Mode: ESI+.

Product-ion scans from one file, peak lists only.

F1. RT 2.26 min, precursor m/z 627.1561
627.1562	100

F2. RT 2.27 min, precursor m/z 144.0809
144.0810	100

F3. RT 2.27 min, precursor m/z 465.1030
465.1029	100

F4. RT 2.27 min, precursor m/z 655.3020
655.3021	100

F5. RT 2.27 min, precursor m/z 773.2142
773.2144	100

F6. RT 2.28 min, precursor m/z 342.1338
342.1339	100

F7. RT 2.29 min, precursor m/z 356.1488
356.1491	100

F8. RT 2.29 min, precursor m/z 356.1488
58.0661	100
356.1521	63
295.0607	8
178.0866	8
277.0498	4
311.0920	4
249.0551	3
307.0606	3

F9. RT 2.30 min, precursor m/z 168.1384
168.1384	100

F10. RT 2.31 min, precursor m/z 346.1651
346.1651	100

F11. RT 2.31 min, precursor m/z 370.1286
370.1286	100

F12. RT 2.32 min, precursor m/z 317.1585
316.1548	100
317.1581	20

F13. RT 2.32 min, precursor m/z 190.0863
190.0864	100

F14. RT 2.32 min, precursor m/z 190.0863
190.0866	100
96.8355	2
175.0639	2
121.6187	1
172.0839	1

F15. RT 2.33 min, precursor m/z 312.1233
312.1235	100

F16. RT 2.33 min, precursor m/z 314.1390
314.1390	100

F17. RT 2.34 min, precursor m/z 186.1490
186.1490	100

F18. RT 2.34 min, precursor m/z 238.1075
238.1075	100

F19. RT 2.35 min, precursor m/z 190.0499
190.0499	100

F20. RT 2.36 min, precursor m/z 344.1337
344.1338	100
342.1333	8

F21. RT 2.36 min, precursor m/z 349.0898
349.0896	100

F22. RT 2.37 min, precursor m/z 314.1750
314.1748	100

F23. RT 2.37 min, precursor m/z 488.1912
488.1910	100

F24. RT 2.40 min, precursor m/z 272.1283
272.1282	100

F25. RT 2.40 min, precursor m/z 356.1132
356.1133	100

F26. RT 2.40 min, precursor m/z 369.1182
369.1182	100

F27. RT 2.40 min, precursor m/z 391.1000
391.1000	100

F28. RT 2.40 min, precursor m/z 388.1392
388.1393	100

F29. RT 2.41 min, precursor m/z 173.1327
173.1326	100

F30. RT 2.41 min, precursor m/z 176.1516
175.1482	100
176.1514	14

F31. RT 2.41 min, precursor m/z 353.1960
353.1957	100

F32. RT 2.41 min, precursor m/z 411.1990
411.1988	100

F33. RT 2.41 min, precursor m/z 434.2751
434.2747	100

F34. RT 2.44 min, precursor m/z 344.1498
344.1497	100
342.1546	2

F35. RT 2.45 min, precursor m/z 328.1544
328.1542	100

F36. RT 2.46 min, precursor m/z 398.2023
398.2024	100

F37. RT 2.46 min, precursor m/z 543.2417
543.2418	100

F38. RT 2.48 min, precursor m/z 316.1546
316.1546	100

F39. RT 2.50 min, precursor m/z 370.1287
370.1287	100

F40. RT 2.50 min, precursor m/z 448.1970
448.1969	100

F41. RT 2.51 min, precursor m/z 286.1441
286.1443	100

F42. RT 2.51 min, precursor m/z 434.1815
434.1817	100

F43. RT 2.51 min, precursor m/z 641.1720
641.1722	100

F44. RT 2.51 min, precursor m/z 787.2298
787.2300	100

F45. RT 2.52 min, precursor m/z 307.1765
307.1768	100

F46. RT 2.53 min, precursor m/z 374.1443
374.1447	100

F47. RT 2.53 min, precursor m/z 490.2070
490.2075	100

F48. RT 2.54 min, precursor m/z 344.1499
344.1492	100

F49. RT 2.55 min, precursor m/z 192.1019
192.1017	100

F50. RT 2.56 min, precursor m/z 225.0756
225.0756	100

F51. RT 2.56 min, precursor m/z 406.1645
406.1641	100

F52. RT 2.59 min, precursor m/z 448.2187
448.2180	100

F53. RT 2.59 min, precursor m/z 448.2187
394.9220	100
107.0494	96
169.0236	93
90.0312	90
101.0386	87
78.8926	82

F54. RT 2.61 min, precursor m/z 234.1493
234.1492	100

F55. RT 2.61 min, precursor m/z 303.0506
303.0507	100

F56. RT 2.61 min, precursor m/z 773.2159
773.2153	100

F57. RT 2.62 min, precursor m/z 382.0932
382.0941	100

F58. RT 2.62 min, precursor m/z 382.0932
382.0947	100
193.0148	10
190.0874	7
276.0676	4
72.0014	3
156.9612	3

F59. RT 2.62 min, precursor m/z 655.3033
655.3049	100
654.2983	4

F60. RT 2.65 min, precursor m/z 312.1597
312.1601	100
